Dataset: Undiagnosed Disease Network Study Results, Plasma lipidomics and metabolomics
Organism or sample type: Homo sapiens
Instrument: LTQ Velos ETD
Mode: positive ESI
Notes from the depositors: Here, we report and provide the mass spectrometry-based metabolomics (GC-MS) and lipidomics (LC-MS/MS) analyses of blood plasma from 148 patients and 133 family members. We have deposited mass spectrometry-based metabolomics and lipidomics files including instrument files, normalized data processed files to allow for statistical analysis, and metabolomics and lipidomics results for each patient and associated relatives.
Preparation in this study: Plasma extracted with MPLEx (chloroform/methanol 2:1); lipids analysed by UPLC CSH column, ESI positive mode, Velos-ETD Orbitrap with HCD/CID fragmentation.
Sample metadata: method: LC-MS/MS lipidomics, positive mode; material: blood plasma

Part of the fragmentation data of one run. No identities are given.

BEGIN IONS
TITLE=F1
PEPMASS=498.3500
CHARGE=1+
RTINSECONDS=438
184.052 999
479.405 772
480.354 762
185.041 358
186.050 182
498.346 43
478.408 38
END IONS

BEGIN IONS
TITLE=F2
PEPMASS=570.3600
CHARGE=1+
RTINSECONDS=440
552.421 999
553.448 488
184.055 174
510.329 79
371.232 42
511.363 35
END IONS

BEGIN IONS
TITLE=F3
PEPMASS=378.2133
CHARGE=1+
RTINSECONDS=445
360.258 999
361.197 830
157.111 510
99.113 404
97.060 307
359.312 285
113.047 283
248.041 252
115.033 226
343.170 223
195.161 200
123.159 185
159.130 127
318.246 124
END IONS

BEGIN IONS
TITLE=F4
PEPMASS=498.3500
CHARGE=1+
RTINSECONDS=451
184.074 999
104.107 386
185.077 355
186.078 165
498.347 152
105.110 133
480.336 68
479.334 55
314.278 25
END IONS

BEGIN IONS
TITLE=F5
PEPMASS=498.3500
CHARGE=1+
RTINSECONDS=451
479.386 999
184.069 234
480.309 167
185.093 75
104.107 58
105.094 24
END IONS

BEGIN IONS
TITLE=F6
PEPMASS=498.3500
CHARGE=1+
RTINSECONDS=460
184.074 999
104.107 449
185.077 394
186.078 249
105.110 160
498.347 151
480.337 77
315.280 27
END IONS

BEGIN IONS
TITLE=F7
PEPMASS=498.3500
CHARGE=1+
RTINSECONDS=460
479.413 999
480.368 927
184.097 367
185.067 142
104.072 95
478.523 55
186.046 52
105.088 42
480.978 26
END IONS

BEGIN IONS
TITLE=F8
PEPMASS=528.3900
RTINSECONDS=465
184.074 999
104.107 404
528.395 368
510.384 108
345.328 22
END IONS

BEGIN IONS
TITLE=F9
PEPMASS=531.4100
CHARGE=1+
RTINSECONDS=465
184.074 999
104.107 412
185.078 341
186.078 198
105.110 122
513.396 77
512.395 63
END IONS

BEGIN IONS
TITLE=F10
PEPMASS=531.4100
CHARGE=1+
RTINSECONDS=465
512.513 999
513.477 501
184.089 270
185.083 85
186.096 25
END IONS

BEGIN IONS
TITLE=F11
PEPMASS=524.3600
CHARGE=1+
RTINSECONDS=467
505.445 999
506.424 661
184.111 330
185.073 108
186.129 42
504.446 32
END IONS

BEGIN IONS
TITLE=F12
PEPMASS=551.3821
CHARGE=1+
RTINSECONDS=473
492.319 999
533.402 141
491.346 48
532.450 32
493.034 31
542.607 30
421.223 27
515.377 26
END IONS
